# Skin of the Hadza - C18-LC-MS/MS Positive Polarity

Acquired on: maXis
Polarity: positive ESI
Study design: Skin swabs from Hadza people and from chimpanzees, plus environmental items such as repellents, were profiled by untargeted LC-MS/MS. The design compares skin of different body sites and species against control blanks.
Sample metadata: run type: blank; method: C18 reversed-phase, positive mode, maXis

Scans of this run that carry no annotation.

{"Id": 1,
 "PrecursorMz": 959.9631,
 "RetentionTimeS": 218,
 "mz": [83.0190, 390.7956, 474.7182, 485.9644, 490.9164, 540.0506, 588.6976, 600.7021, 677.5129, 681.2388, 707.2680, 716.1202, 750.6628, 812.7582, 822.5992, 827.1787, 830.8309, 843.7173, 853.4995, 902.9572, 917.4608, 959.9637],
 "height": [234, 156, 206, 289, 275, 197, 142, 197, 142, 202, 174, 183, 225, 234, 160, 229, 293, 197, 211, 188, 284, 999]}

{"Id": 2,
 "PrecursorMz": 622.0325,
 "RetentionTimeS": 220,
 "mz": [83.0246, 89.0562, 172.0931, 184.0004, 217.8566, 245.9325, 247.9303, 248.9865, 272.9338, 359.2546, 365.0890, 371.9781, 373.9785, 401.8506, 461.9319, 485.7883, 508.9153, 521.2379, 524.1288, 540.0010, 582.5592, 622.0272],
 "height": [249, 239, 317, 205, 307, 210, 219, 249, 210, 336, 210, 288, 283, 253, 239, 214, 273, 244, 239, 297, 229, 999]}

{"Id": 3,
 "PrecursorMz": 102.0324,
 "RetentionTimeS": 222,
 "mz": [79.0166, 84.9587, 85.0184, 88.0226, 91.0259, 95.0046, 97.0268, 97.1365, 100.0305],
 "height": [364, 280, 52, 999, 145, 90, 583, 81, 168]}

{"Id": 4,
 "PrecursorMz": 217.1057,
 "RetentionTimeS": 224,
 "mz": [116.0028, 118.9985, 121.0131, 127.1653, 129.9719, 133.9689, 151.9764, 156.9790, 158.0969, 169.9895, 171.0331, 177.0525, 193.9868, 197.9864, 198.9583, 212.8848, 213.9857, 217.1059],
 "height": [161, 147, 181, 113, 161, 123, 147, 137, 284, 144, 175, 92, 154, 110, 209, 157, 127, 999]}

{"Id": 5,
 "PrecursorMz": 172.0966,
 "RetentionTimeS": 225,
 "mz": [87.0413, 114.0666, 114.0909, 120.0091, 132.0063, 150.0109, 162.0107, 172.0943],
 "height": [763, 999, 583, 638, 500, 264, 736, 680]}

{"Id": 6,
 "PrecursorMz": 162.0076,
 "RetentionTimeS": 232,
 "mz": [98.9872, 121.9644, 125.9844, 128.0391, 134.8611, 139.9820, 140.0426, 140.0597, 143.9994, 145.1037, 149.0678, 149.8918, 151.0701, 152.8688, 159.9751, 162.0099],
 "height": [244, 189, 250, 311, 111, 999, 294, 355, 372, 94, 289, 67, 444, 228, 161, 244]}

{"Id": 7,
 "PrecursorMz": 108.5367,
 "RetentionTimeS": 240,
 "mz": [79.0163, 87.0052, 88.0313, 91.1248, 95.0145, 96.0074, 97.0251, 97.9890],
 "height": [425, 999, 574, 250, 241, 500, 524, 300]}

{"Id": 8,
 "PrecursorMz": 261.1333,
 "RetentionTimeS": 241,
 "mz": [115.9518, 122.0525, 142.1187, 143.9939, 162.0087, 184.9596, 195.2022, 203.0433, 203.0632, 210.9002, 213.1177, 215.0901, 216.8900, 219.0887, 220.0019, 221.0500, 235.0303, 243.0592, 256.9558, 261.1345],
 "height": [20, 160, 215, 172, 187, 230, 20, 125, 168, 86, 187, 215, 176, 160, 203, 195, 164, 258, 51, 999]}

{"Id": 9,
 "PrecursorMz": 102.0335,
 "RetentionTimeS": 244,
 "mz": [79.0181, 80.0322, 81.9791, 84.9599, 88.0224, 91.0252, 97.0268, 100.0167],
 "height": [348, 186, 151, 87, 999, 171, 181, 61]}

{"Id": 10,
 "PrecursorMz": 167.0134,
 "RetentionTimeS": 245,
 "mz": [84.9587, 93.0748, 97.9909, 98.9535, 105.9603, 116.9623, 124.0887, 124.1103, 125.0713, 125.0913, 125.9422, 125.9843, 143.9988, 149.9407, 149.9651, 153.9871, 156.0193, 162.0111],
 "height": [745, 261, 455, 410, 328, 440, 320, 119, 306, 246, 231, 999, 388, 649, 283, 350, 119, 432]}

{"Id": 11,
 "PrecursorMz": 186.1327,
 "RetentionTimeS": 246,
 "mz": [84.9578, 97.9911, 101.0650, 102.9672, 107.0870, 117.0721, 127.0953, 144.0008, 144.9892, 145.1038, 146.0276, 146.1082, 147.1156, 161.9760, 162.0099, 163.1158, 164.1135, 165.1149, 172.9607, 181.1263, 183.1363, 186.1293],
 "height": [162, 94, 112, 99, 143, 90, 305, 86, 108, 156, 86, 160, 103, 110, 119, 999, 235, 156, 105, 635, 116, 419]}

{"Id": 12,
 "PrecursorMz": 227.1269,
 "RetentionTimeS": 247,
 "mz": [114.0903, 133.9716, 135.9557, 144.1071, 170.9064, 185.1003, 204.9716, 215.0697, 222.0237, 227.1281],
 "height": [260, 179, 162, 282, 64, 132, 149, 192, 201, 999]}

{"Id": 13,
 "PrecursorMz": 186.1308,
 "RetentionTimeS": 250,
 "mz": [75.0224, 100.0642, 120.0942, 120.1486, 125.0310, 125.9865, 127.0354, 127.0963, 143.9969, 145.1068, 145.9542, 148.0088, 162.0082, 163.1128, 164.1167, 174.9347, 175.0136, 175.0399, 181.1255, 184.1164, 186.1321],
 "height": [375, 577, 672, 77, 547, 528, 355, 461, 480, 461, 653, 183, 692, 999, 432, 509, 643, 163, 855, 490, 279]}

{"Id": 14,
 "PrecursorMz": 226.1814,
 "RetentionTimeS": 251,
 "mz": [99.9688, 109.1041, 114.0936, 121.1007, 140.9758, 143.9615, 143.9945, 149.0968, 157.0538, 163.1542, 163.9601, 178.9998, 180.1828, 184.9942, 186.9328, 186.9763, 196.0944, 198.1908, 201.8659],
 "height": [320, 165, 999, 543, 475, 417, 223, 543, 378, 572, 504, 523, 523, 650, 204, 339, 446, 349, 145]}

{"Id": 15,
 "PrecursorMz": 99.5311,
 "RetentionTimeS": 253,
 "mz": [88.0220, 97.0279, 97.9930],
 "height": [899, 999, 608]}

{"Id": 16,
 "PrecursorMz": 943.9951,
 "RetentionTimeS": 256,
 "mz": [83.0266, 136.0692, 143.0587, 223.1535, 342.8107, 398.1694, 490.9799, 550.8016, 658.4010, 665.2137, 667.3691, 697.9165, 742.5873, 766.3530, 768.0546, 768.7711, 802.5175, 904.3829, 904.8135, 921.7327, 938.5529, 943.9897],
 "height": [247, 238, 192, 257, 229, 147, 307, 202, 220, 188, 170, 147, 257, 147, 220, 192, 252, 211, 247, 170, 206, 999]}

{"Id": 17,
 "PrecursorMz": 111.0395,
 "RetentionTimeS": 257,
 "mz": [87.0018, 88.0240, 96.0052, 97.0293, 98.0892, 99.0129, 100.0104, 100.0139, 109.0585],
 "height": [185, 721, 66, 999, 139, 337, 430, 397, 278]}

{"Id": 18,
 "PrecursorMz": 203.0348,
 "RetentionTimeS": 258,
 "mz": [84.9634, 97.9913, 101.0592, 143.9962, 144.9936, 160.9875, 162.0108, 162.7963, 163.0145, 163.1796, 178.9998, 179.0823, 180.0179, 181.0202, 185.1539, 197.0115, 203.0315],
 "height": [757, 675, 242, 331, 420, 267, 999, 76, 414, 102, 255, 267, 267, 280, 350, 420, 274]}

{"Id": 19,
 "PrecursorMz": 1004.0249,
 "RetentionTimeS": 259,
 "mz": [83.0229, 214.1198, 435.3462, 471.0056, 479.2047, 525.7556, 561.8632, 618.7399, 651.2522, 666.2852, 689.0779, 718.9927, 781.8348, 792.1364, 827.8843, 836.7807, 860.7717, 924.7582, 943.9887, 944.9882, 945.0406, 982.6881],
 "height": [359, 320, 236, 267, 389, 549, 313, 305, 473, 412, 244, 290, 336, 244, 275, 267, 351, 236, 999, 846, 359, 336]}

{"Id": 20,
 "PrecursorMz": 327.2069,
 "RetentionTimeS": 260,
 "mz": [101.0234, 137.0125, 154.0908, 174.9798, 197.7688, 200.9268, 201.9201, 210.8914, 214.0183, 214.1218, 215.1250, 221.2214, 232.1314, 234.0923, 241.9970, 250.0864, 261.1444, 262.9306, 267.2715, 285.2753, 286.0759, 327.2054],
 "height": [216, 255, 208, 169, 190, 264, 182, 246, 260, 999, 389, 203, 182, 221, 216, 186, 229, 246, 294, 199, 177, 182]}

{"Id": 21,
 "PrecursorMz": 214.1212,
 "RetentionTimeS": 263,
 "mz": [83.0210, 84.9580, 95.0879, 116.1315, 125.9866, 143.9994, 150.8964, 162.0185, 165.1922, 171.9968, 172.9864, 174.1783, 187.1260, 196.9167, 200.8166, 201.1097, 211.0066, 214.1230],
 "height": [224, 196, 210, 23, 265, 164, 192, 182, 23, 233, 278, 219, 173, 196, 87, 278, 141, 999]}

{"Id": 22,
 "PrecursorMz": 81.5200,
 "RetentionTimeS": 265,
 "mz": [79.0172],
 "height": [999]}

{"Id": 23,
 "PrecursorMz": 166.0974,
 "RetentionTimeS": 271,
 "mz": [84.9591, 114.9685, 121.0676, 123.9636, 124.0848, 125.9842, 126.0442, 126.9431, 138.1218, 139.9786, 143.9971, 145.8298, 145.8611, 145.8851, 148.9653, 154.0826, 154.9897, 162.0045, 166.0988],
 "height": [693, 395, 540, 370, 725, 475, 483, 338, 282, 89, 999, 306, 113, 40, 435, 508, 451, 443, 983]}

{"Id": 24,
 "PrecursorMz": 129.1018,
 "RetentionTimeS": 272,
 "mz": [86.0958, 117.5409, 118.5692, 118.6666, 118.7251, 119.6911, 129.1018],
 "height": [726, 649, 999, 195, 65, 454, 506]}

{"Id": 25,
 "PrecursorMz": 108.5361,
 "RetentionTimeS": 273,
 "mz": [81.0329, 87.0023, 89.0148, 91.0238, 97.0273, 98.8960, 106.0377],
 "height": [304, 468, 148, 445, 999, 203, 429]}

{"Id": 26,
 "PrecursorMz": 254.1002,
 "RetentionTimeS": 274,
 "mz": [89.0637, 154.0162, 154.9454, 162.0891, 163.0828, 169.9894, 172.1000, 179.0847, 188.0379, 194.0116, 194.8849, 197.0810, 205.0134, 207.0596, 214.0108, 214.0322, 214.1165, 232.1488, 236.0058, 237.2261, 239.1603, 254.1012],
 "height": [593, 533, 406, 347, 364, 491, 517, 559, 347, 483, 406, 432, 449, 356, 542, 432, 415, 466, 466, 423, 576, 999]}

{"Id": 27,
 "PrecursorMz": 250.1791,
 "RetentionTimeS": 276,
 "mz": [74.9430, 130.0760, 136.0744, 172.9415, 188.0322, 193.0047, 193.0682, 207.1223, 209.0323, 210.9511, 211.1620, 220.1807, 233.1037, 237.1033, 245.9741, 250.1759],
 "height": [34, 164, 370, 34, 75, 301, 630, 260, 294, 260, 62, 438, 233, 356, 322, 999]}

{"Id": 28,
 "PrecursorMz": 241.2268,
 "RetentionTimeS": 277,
 "mz": [85.1024, 101.9461, 118.9894, 129.0529, 172.1055, 172.1577, 174.8998, 175.0392, 178.1250, 178.9538, 181.0852, 195.1148, 205.1267, 219.9975, 232.9273, 241.2271],
 "height": [412, 328, 38, 579, 359, 84, 275, 366, 442, 198, 267, 290, 160, 282, 160, 999]}

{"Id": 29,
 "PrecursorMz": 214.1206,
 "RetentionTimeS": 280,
 "mz": [84.9614, 88.0756, 89.0579, 98.9830, 105.0347, 110.1051, 135.9689, 136.0709, 143.9953, 148.9096, 149.9400, 173.9758, 182.0070, 194.9846, 214.1173],
 "height": [571, 560, 530, 581, 449, 520, 601, 357, 469, 224, 550, 398, 489, 479, 999]}

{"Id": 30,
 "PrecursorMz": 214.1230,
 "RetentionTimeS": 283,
 "mz": [86.9986, 100.0959, 125.9888, 131.9315, 143.9942, 149.1379, 149.9402, 161.0453, 167.0137, 172.9547, 178.8480, 185.2050, 188.0542, 190.0059, 198.0450, 211.2373, 214.1202],
 "height": [33, 278, 384, 304, 271, 404, 298, 430, 245, 245, 33, 351, 60, 390, 304, 33, 999]}

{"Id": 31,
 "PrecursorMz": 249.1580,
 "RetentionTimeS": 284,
 "mz": [86.0960, 133.0224, 133.9642, 135.0734, 136.0764, 137.0772, 169.0963, 204.0268, 213.9740, 230.0724, 242.8848, 245.0119],
 "height": [449, 348, 87, 355, 999, 159, 362, 434, 290, 297, 384, 304]}

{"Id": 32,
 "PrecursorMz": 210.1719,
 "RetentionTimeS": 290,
 "mz": [84.0840, 95.0877, 100.1001, 137.0980, 138.1288, 146.9967, 147.0738, 149.0673, 158.0542, 165.1329, 167.0546, 175.1236, 176.1011, 178.0138, 185.9984, 187.1254, 192.1190, 193.0986],
 "height": [374, 266, 999, 123, 230, 190, 159, 333, 364, 359, 236, 338, 205, 241, 277, 297, 297, 174]}

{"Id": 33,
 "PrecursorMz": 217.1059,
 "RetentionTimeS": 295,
 "mz": [95.0820, 109.0978, 115.0924, 134.9325, 158.1569, 162.0992, 166.8186, 173.0176, 195.0043, 204.9992, 205.0419, 206.0624, 207.0511, 208.1855, 211.9894, 217.1062],
 "height": [175, 157, 150, 188, 106, 154, 17, 212, 89, 164, 209, 161, 110, 17, 147, 999]}

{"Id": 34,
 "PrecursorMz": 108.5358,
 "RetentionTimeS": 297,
 "mz": [87.0060, 97.0255, 98.0221, 105.0083],
 "height": [883, 999, 622, 680]}

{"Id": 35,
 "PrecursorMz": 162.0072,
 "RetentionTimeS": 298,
 "mz": [96.0480, 99.0306, 101.9525, 121.9752, 127.0173, 130.0649, 139.9837, 140.0330, 143.9962, 145.0341, 162.0095],
 "height": [218, 643, 297, 455, 663, 643, 999, 415, 910, 386, 514]}

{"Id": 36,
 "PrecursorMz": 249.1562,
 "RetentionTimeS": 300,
 "mz": [119.9547, 136.0750, 137.0726, 138.0613, 149.0603, 177.1293, 189.9786, 196.9527, 205.0135, 222.9570, 228.0323, 234.1464],
 "height": [245, 999, 258, 200, 503, 316, 258, 129, 97, 226, 84, 193]}

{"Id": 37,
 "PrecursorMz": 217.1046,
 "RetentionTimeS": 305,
 "mz": [116.0003, 131.9806, 134.9228, 145.0719, 158.0863, 161.0044, 172.1028, 173.1006, 189.1129, 199.9966, 217.1042],
 "height": [152, 319, 86, 140, 284, 183, 179, 171, 179, 179, 999]}

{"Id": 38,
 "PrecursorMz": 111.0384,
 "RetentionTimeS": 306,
 "mz": [79.0139, 82.0182, 87.0001, 88.0215, 97.0285, 98.0138, 99.0124, 101.0086, 106.0291, 107.0285, 109.0309],
 "height": [322, 186, 401, 356, 999, 327, 237, 282, 56, 288, 689]}

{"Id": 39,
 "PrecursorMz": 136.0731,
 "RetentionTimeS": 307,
 "mz": [97.9863, 115.0471, 115.9659, 116.0344, 136.0727],
 "height": [88, 88, 76, 143, 999]}

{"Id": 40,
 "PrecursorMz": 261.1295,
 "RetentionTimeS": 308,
 "mz": [91.0538, 124.0850, 125.0348, 128.0833, 159.1178, 160.9841, 162.0049, 175.1179, 179.9817, 181.1492, 183.0863, 194.9451, 199.0331, 208.9570, 219.9854, 220.9832, 230.9105, 237.9728, 241.0250, 241.9828, 242.2365, 261.1287],
 "height": [220, 142, 161, 208, 145, 161, 150, 224, 153, 157, 205, 181, 208, 177, 161, 248, 142, 134, 150, 169, 236, 999]}

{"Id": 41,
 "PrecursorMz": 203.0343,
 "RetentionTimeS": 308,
 "mz": [84.9556, 87.0483, 101.9520, 115.9766, 116.9743, 117.9332, 143.9936, 148.1338, 162.0087, 162.9984, 170.0846, 171.0844, 175.1073, 198.0163, 198.0918, 198.9069],
 "height": [474, 267, 525, 319, 500, 465, 413, 103, 999, 327, 319, 586, 388, 353, 396, 155]}

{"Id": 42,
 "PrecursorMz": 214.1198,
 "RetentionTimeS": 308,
 "mz": [83.0876, 114.1468, 131.0935, 137.1301, 143.9961, 151.9450, 155.0982, 156.9209, 170.0717, 175.0968, 179.0174, 190.0079, 190.9985, 195.9207, 200.0920, 205.9873, 212.1042, 214.1200],
 "height": [471, 146, 618, 438, 999, 56, 382, 56, 79, 573, 460, 651, 775, 56, 112, 56, 662, 853]}

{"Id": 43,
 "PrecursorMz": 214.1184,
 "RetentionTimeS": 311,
 "mz": [83.0241, 98.9826, 112.0808, 126.9920, 131.0889, 143.9974, 149.0595, 155.0560, 172.9513, 184.0129, 191.0124, 214.1174],
 "height": [809, 500, 511, 654, 844, 999, 666, 523, 452, 595, 583, 606]}

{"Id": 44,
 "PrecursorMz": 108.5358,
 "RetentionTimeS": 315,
 "mz": [97.5124, 98.0258, 98.5117, 107.0162],
 "height": [315, 403, 999, 398]}

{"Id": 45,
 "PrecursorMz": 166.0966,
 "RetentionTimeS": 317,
 "mz": [84.9577, 103.9737, 124.0850, 125.0906, 125.9858, 129.9966, 133.0519, 143.9965, 146.9990, 162.0027, 166.1004],
 "height": [624, 263, 762, 191, 999, 394, 197, 283, 342, 322, 795]}

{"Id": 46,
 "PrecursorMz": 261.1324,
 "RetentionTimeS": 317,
 "mz": [97.9963, 98.9908, 111.0102, 113.0557, 143.9966, 147.9672, 149.0818, 157.0359, 158.9326, 162.0052, 179.9928, 196.9159, 197.0108, 199.1121, 203.9951, 215.1180, 216.2100, 220.0183, 221.0340, 261.1324],
 "height": [182, 198, 178, 223, 227, 169, 182, 178, 190, 462, 231, 190, 256, 227, 194, 231, 21, 182, 178, 999]}

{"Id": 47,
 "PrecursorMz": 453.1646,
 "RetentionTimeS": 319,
 "mz": [127.1447, 142.0585, 159.9718, 182.1516, 193.8366, 227.2097, 240.9698, 243.0606, 263.1644, 287.8862, 325.2201, 331.2209, 336.3249, 359.2441, 381.1007, 383.9432, 386.9800, 405.8206, 418.9133, 423.9948, 433.1773, 453.1685],
 "height": [75, 71, 79, 89, 93, 71, 64, 57, 90, 61, 89, 64, 75, 59, 93, 56, 61, 62, 67, 84, 59, 999]}

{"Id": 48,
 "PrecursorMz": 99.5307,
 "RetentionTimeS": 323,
 "mz": [87.0043, 88.0205, 96.8623, 97.0242],
 "height": [999, 946, 362, 477]}

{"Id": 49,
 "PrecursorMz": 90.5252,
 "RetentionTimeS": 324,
 "mz": [76.4828, 76.5089, 79.0167, 79.5135, 87.0042, 88.0235, 88.1317, 90.5257],
 "height": [319, 276, 999, 405, 508, 586, 121, 379]}

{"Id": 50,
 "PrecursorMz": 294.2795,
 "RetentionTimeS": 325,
 "mz": [135.0780, 163.1895, 180.0839, 183.0495, 205.8826, 213.1140, 218.0092, 240.0240, 250.9447, 255.1161, 263.1716, 265.2463, 265.2690, 275.2670, 294.2799],
 "height": [435, 64, 64, 512, 295, 461, 704, 474, 743, 115, 717, 295, 448, 474, 999]}

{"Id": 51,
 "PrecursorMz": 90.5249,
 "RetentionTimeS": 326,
 "mz": [79.0195, 87.0004, 88.0207, 88.2492, 88.3314, 90.5218],
 "height": [495, 503, 999, 396, 272, 405]}

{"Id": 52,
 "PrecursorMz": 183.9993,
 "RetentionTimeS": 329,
 "mz": [84.9613, 97.9670, 101.9522, 105.0339, 106.0376, 107.0822, 111.9633, 113.9602, 125.0284, 125.9884, 138.0797, 140.9966, 141.9591, 144.0013, 159.9686, 160.9694, 160.9896, 162.0053, 162.9988, 180.0195],
 "height": [394, 365, 346, 605, 548, 48, 288, 355, 365, 528, 595, 634, 903, 932, 999, 432, 375, 961, 77, 711]}

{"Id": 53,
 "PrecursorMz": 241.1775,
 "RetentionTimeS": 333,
 "mz": [81.0298, 112.9541, 115.9832, 148.9797, 152.0997, 158.0789, 162.0051, 172.0977, 179.0017, 180.9809, 198.0305, 205.1951, 209.1527, 210.0681, 216.9706, 219.9297, 222.1584, 222.1880, 225.1406, 229.0866, 239.1585, 241.1768],
 "height": [263, 164, 173, 125, 148, 170, 119, 263, 154, 157, 170, 119, 206, 96, 129, 222, 141, 106, 186, 77, 138, 999]}

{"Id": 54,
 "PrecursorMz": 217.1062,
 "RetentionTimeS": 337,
 "mz": [107.9810, 133.0931, 136.0035, 138.0656, 155.9837, 160.1681, 176.0139, 184.8530, 192.9985, 194.9816, 211.0144, 217.1069],
 "height": [29, 327, 241, 310, 218, 29, 201, 29, 310, 235, 253, 999]}

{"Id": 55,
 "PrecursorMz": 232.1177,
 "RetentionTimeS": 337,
 "mz": [84.9594, 116.0689, 124.1229, 130.0849, 140.9847, 149.9423, 162.0127, 172.0989, 173.0903, 176.1431, 187.1225, 190.9741, 194.0970, 201.1173, 203.0024, 208.9544, 219.1373, 223.9639, 227.0750, 232.1149],
 "height": [52, 395, 500, 448, 177, 697, 416, 999, 552, 406, 531, 614, 635, 583, 166, 323, 624, 562, 52, 437]}

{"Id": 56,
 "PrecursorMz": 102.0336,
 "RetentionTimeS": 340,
 "mz": [79.0172, 84.9631, 88.0224, 88.9021, 90.9156, 97.0271, 100.0340],
 "height": [355, 151, 999, 48, 89, 519, 144]}

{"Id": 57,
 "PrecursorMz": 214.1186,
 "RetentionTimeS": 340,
 "mz": [121.0609, 125.9883, 143.9940, 155.1034, 158.9325, 161.0979, 170.9547, 172.0273, 173.1570, 184.9530, 190.0082, 190.9878, 197.1530, 198.0446, 198.1201, 198.1845, 201.0412, 214.1167],
 "height": [494, 539, 517, 861, 655, 620, 368, 678, 999, 574, 310, 505, 161, 368, 390, 609, 57, 551]}

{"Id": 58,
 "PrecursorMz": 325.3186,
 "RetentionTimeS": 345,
 "mz": [83.0862, 95.0859, 105.0961, 145.0988, 153.1244, 165.1613, 178.9917, 194.0727, 204.8627, 212.0966, 223.1026, 232.9979, 237.1711, 244.9995, 251.1559, 263.1234, 267.2741, 285.2787, 286.0348, 311.9253, 323.2665, 325.3213],
 "height": [354, 535, 456, 322, 299, 401, 338, 401, 330, 275, 503, 370, 378, 346, 299, 338, 440, 346, 291, 338, 330, 999]}

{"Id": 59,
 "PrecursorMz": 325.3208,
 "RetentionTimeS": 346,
 "mz": [114.1239, 141.9712, 161.8057, 163.1438, 194.9849, 198.8910, 201.1404, 252.0734, 261.0311, 263.0103, 265.0132, 267.2674, 279.0934, 282.8659, 287.0241, 290.8666, 291.0226, 296.2898, 308.2979, 317.0551, 323.3056, 325.3238],
 "height": [302, 31, 31, 295, 258, 270, 283, 239, 264, 220, 264, 195, 339, 270, 226, 88, 145, 101, 207, 119, 295, 999]}

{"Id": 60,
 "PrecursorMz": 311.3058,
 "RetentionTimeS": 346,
 "mz": [111.1131, 119.0873, 126.0891, 153.1612, 167.1834, 172.0956, 208.0564, 210.8330, 215.0660, 228.1283, 239.1499, 241.0415, 248.0148, 251.9787, 264.1756, 266.2737, 269.3256, 287.8769, 289.0351, 292.9693, 308.0048, 311.3038],
 "height": [401, 289, 464, 310, 338, 310, 274, 289, 239, 260, 310, 183, 324, 436, 253, 232, 302, 317, 338, 239, 155, 999]}
